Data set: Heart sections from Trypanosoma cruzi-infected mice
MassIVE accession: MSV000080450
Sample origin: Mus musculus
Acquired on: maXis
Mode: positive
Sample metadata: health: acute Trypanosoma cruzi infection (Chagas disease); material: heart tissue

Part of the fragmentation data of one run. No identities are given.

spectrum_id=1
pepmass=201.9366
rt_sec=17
#mz;intensity
85.031;100
201.938;16
144.102;11
174.988;9
112.114;6
136.062;6
164.932;6
179.992;5
105.003;5
161.035;5
110.011;5
174.052;5
184.017;5
173.058;4

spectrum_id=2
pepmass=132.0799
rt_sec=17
#mz;intensity
90.058;100
132.080;72
87.058;15
87.082;8
114.069;7
91.060;2

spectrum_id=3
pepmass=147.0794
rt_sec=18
#mz;intensity
84.048;100
84.084;15
130.052;15
87.048;10
102.059;5
85.032;3
118.040;3
119.033;3

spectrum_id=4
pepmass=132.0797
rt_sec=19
#mz;intensity
90.058;100
132.080;73
87.058;14
87.082;8
114.068;5
115.053;4
91.060;3
86.101;2

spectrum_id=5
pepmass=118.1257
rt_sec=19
#mz;intensity
118.126;100
100.115;69
105.007;26
86.995;17
101.118;12
87.996;6
105.025;5
102.028;3

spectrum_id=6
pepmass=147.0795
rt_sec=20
#mz;intensity
84.048;100
130.054;20
84.084;12
85.050;5
105.006;4
102.058;4
86.996;3
87.048;3
123.018;2

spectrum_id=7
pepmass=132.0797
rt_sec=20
#mz;intensity
90.058;100
132.080;69
87.058;13
87.083;7
114.070;6
86.099;5
91.063;2
86.073;2

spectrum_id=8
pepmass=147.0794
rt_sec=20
#mz;intensity
84.047;100
130.054;21
84.083;12
102.057;4
105.007;2

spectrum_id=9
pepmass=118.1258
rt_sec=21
#mz;intensity
100.114;100
118.124;89
75.106;10
76.042;10
105.007;9

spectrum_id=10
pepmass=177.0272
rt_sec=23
#mz;intensity
105.007;100
149.035;98
86.994;56
131.019;46
123.014;40
133.023;28
113.012;22
99.008;21
103.030;20
116.997;20
101.000;19
100.027;18
112.012;18
117.040;17
85.015;17
136.935;16
86.101;16
89.026;15
177.025;15
153.016;15
98.064;14
119.092;14
174.978;14
88.955;13
159.947;12
113.074;10
102.026;8
154.044;7

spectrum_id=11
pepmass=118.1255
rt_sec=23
#mz;intensity
118.127;100
100.115;45
90.095;11
86.994;10
91.054;7
105.007;7

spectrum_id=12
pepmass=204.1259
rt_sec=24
#mz;intensity
85.031;100
204.127;30
144.105;15
174.989;11
118.038;9
156.978;8
100.028;8
125.001;6
83.053;6
84.086;6
107.956;5
97.039;5
159.975;5
85.093;5
95.053;5
98.068;4
102.975;4
103.027;4
151.037;4
121.030;4
123.069;4
157.969;4
82.982;4
86.031;4
138.988;3
133.103;3
129.088;3
149.029;3

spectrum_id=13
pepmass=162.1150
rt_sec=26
#mz;intensity
162.116;100
85.031;28
83.052;14
106.992;14
105.026;10
110.986;10
102.094;9
108.960;9
145.035;9
86.994;8
95.051;8
103.046;8
133.041;7
123.948;4

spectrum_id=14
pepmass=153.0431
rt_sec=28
#mz;intensity
110.039;100
153.043;65
136.018;25
106.014;18
146.997;13
87.999;13
88.957;11
83.027;11
131.974;10
81.062;10
90.950;10
102.968;10
125.057;5

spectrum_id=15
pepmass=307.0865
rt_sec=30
#mz;intensity
84.048;100
92.020;18
116.021;18
76.023;15
130.050;15
140.013;14
131.046;13
177.035;13
231.044;12
152.052;12
179.050;11
80.052;11
86.022;11
202.951;11
102.976;10
127.011;10
163.028;10
169.054;10
238.052;10
265.027;10
139.034;9
101.027;9
116.987;9
233.031;9
196.860;9
85.042;8
162.018;8
81.060;8

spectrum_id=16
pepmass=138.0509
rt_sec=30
#mz;intensity
110.038;100
119.037;52
94.042;29
138.052;28
82.042;15
121.068;14
92.027;9
95.047;7
76.931;7
112.057;5
111.039;5
120.022;4

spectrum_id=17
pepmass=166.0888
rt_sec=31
#mz;intensity
120.084;100
103.056;38
84.963;33
102.973;11
105.046;8
131.053;8
104.056;7
119.059;5
91.057;5
85.968;5
103.019;4
79.058;4
95.052;4
123.050;4
120.982;3
86.995;3
92.061;3
149.065;3
126.941;3
96.056;3
106.991;3
105.078;3
112.089;3
161.021;3
77.042;3
81.074;3
84.085;2
121.084;2

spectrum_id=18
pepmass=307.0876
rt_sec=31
#mz;intensity
84.047;100
76.024;25
231.044;17
185.047;11
130.053;10
177.036;9
85.044;8
142.045;7
233.062;7
108.000;7
102.059;6
201.051;6
256.094;6
301.967;6
93.050;6
227.015;6
144.013;6
217.020;6
248.006;6
109.069;5
232.947;5
163.032;5
171.118;5
174.010;5
244.041;5
160.005;5
303.188;5
153.066;5

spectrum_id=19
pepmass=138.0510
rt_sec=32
#mz;intensity
110.038;100
119.037;67
94.043;48
138.048;16
120.030;12
82.043;9
93.012;8
111.042;8
91.056;7

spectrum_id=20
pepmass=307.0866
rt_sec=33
#mz;intensity
84.048;100
85.042;38
130.053;22
76.029;21
140.018;17
162.027;17
231.044;16
116.021;16
131.047;14
185.038;12
235.018;11
139.034;11
80.052;9
142.033;8
211.072;8
107.973;7
141.075;7
179.051;7
189.053;7
207.066;7
214.073;7
92.017;6
112.040;6
169.061;6
81.060;6
129.893;6
131.996;6
233.069;6

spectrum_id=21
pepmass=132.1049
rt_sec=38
#mz;intensity
86.099;100
90.060;11
87.101;10
90.950;5
100.945;3

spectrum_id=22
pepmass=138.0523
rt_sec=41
#mz;intensity
110.038;100
138.053;45
119.039;36
94.043;35
111.037;14
113.056;11
92.027;10
120.035;8
80.947;8
82.046;8
90.953;7
95.978;6
109.065;6

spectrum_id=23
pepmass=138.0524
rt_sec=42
#mz;intensity
110.037;100
119.038;83
94.043;53
92.026;18
120.037;12
119.066;11
109.053;7
111.090;6

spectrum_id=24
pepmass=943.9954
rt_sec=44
#mz;intensity
943.984;100
599.465;13
322.040;13
196.966;11
307.051;11
204.217;9
659.038;9
613.957;9
630.043;8
744.689;7
500.754;7
680.795;7
291.066;6
600.961;6
789.979;5

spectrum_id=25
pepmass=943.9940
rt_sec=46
#mz;intensity
943.992;100
137.048;38
705.944;12
388.059;11
472.877;11
744.015;11
662.417;10
573.773;9
281.086;9
494.944;9
252.982;9
444.818;9
704.959;9
459.761;8
291.062;8
748.544;8
630.885;7
782.951;7
889.561;7
741.902;7
745.791;7
809.036;7
474.894;6
656.695;6
827.691;6
473.033;6
720.375;6
894.038;5

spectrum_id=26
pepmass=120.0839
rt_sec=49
#mz;intensity
120.085;100
103.057;93
95.052;34
96.997;22
105.048;21
84.962;14
104.061;14
115.008;14
93.074;10
102.049;10
91.057;6

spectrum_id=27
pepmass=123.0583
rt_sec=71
#mz;intensity
123.058;100
80.053;74
96.047;17
78.037;12

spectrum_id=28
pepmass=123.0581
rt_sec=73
#mz;intensity
123.058;100
80.052;90
96.047;29
78.037;5

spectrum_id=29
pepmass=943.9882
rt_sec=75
#mz;intensity
943.990;100
611.246;14
451.496;13
432.504;12
705.350;12
776.705;12
516.506;11
665.820;11
582.317;10
683.353;10
806.288;9
752.657;8
937.683;8
533.066;7
792.590;7
530.607;6
438.957;6
585.737;5
742.399;5
576.660;5
743.352;5
743.486;4
923.940;4

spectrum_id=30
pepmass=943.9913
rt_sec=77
#mz;intensity
943.992;100
446.801;10
507.515;10
448.874;8
681.708;8
448.256;6
666.682;6
582.771;5
922.013;5

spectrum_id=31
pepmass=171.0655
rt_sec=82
#mz;intensity
84.962;100
102.971;23
104.013;13
115.009;12
135.007;12
145.017;11
157.020;11
138.995;10
155.075;5

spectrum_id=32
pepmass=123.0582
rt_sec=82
#mz;intensity
123.058;100
80.052;93
96.047;34
78.037;9

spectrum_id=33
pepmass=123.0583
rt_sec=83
#mz;intensity
123.058;100
80.053;62
96.046;23
95.058;5
105.070;5

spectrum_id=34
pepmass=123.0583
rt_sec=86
#mz;intensity
123.058;100
80.054;98
96.045;24
78.036;15
97.051;11
81.058;7
106.034;4
97.012;4
78.985;2

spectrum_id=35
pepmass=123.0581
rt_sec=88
#mz;intensity
123.057;100
80.053;63
96.049;16
106.036;6
79.044;5
80.995;4
78.036;3
81.053;3
111.035;2
105.051;2

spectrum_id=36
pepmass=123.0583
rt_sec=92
#mz;intensity
123.057;100
80.053;72
78.036;11
96.049;11
79.042;5

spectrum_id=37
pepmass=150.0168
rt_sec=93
#mz;intensity
84.962;100
122.022;42
126.991;19
85.964;19
145.012;17
117.019;17
107.053;15
86.998;14
107.089;13
77.043;12
99.010;12
95.090;12
150.015;11
97.011;11
94.035;10
102.971;9
90.908;8
108.988;8
94.860;6

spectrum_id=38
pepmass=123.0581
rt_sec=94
#mz;intensity
123.059;100
80.053;77
96.046;13
78.036;10

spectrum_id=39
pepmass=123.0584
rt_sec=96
#mz;intensity
123.059;100
80.053;61
96.048;33
78.037;10
106.027;5

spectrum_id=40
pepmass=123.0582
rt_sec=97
#mz;intensity
123.058;100
80.053;76
78.036;18
96.048;16
79.045;7

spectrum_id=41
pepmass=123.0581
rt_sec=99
#mz;intensity
123.057;100
80.053;72
96.047;17
78.042;8
105.855;4

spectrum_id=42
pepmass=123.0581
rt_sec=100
#mz;intensity
123.058;100
80.053;74
96.047;21
78.037;12
105.044;2

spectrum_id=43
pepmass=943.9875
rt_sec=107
#mz;intensity
943.993;100
302.890;16
550.840;11
723.891;10
434.096;9
728.727;9
631.024;7
274.840;6
674.756;6
864.643;6
494.916;5
303.875;4
385.860;4
304.719;4
305.259;3

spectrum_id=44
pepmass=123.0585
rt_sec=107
#mz;intensity
123.059;100
80.053;49
96.049;14
78.036;9
84.962;4
106.032;3

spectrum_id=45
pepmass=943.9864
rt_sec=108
#mz;intensity
943.991;100
365.982;11
723.745;11
809.821;11
558.804;10
791.317;10
233.040;10
602.935;10
762.048;9
634.794;8
579.841;8
374.025;8
675.826;8
523.834;8
123.082;7
905.576;6
556.945;5
852.667;5
293.010;5
443.767;4
852.752;4
680.578;4

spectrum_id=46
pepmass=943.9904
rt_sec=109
#mz;intensity
943.990;100
509.107;24
831.007;20
459.800;19
567.790;17
548.325;15
650.731;13
593.672;13
618.206;13
365.195;12
80.954;12
395.286;12
422.887;10
590.765;10
608.395;10
833.507;6
831.100;5
395.668;4

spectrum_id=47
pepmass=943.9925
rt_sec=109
#mz;intensity
943.996;100
715.832;14
272.930;11
299.929;11
592.364;11
241.966;10
854.913;10
765.385;9
500.848;9
597.851;9
797.798;8
703.610;8
434.844;8
789.976;7
905.061;7
460.982;7
932.340;6
595.912;6
626.941;4

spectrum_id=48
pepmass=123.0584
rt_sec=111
#mz;intensity
123.057;100
80.053;77
78.038;10
96.049;10
81.053;4

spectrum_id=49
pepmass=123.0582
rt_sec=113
#mz;intensity
123.058;100
80.053;76
96.047;16
78.035;4
79.060;4

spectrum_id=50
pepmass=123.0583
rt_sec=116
#mz;intensity
123.058;100
80.053;55
96.045;24
78.038;5
97.005;4

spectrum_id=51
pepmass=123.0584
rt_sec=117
#mz;intensity
123.058;100
80.053;49
96.050;19
105.046;5
97.861;3
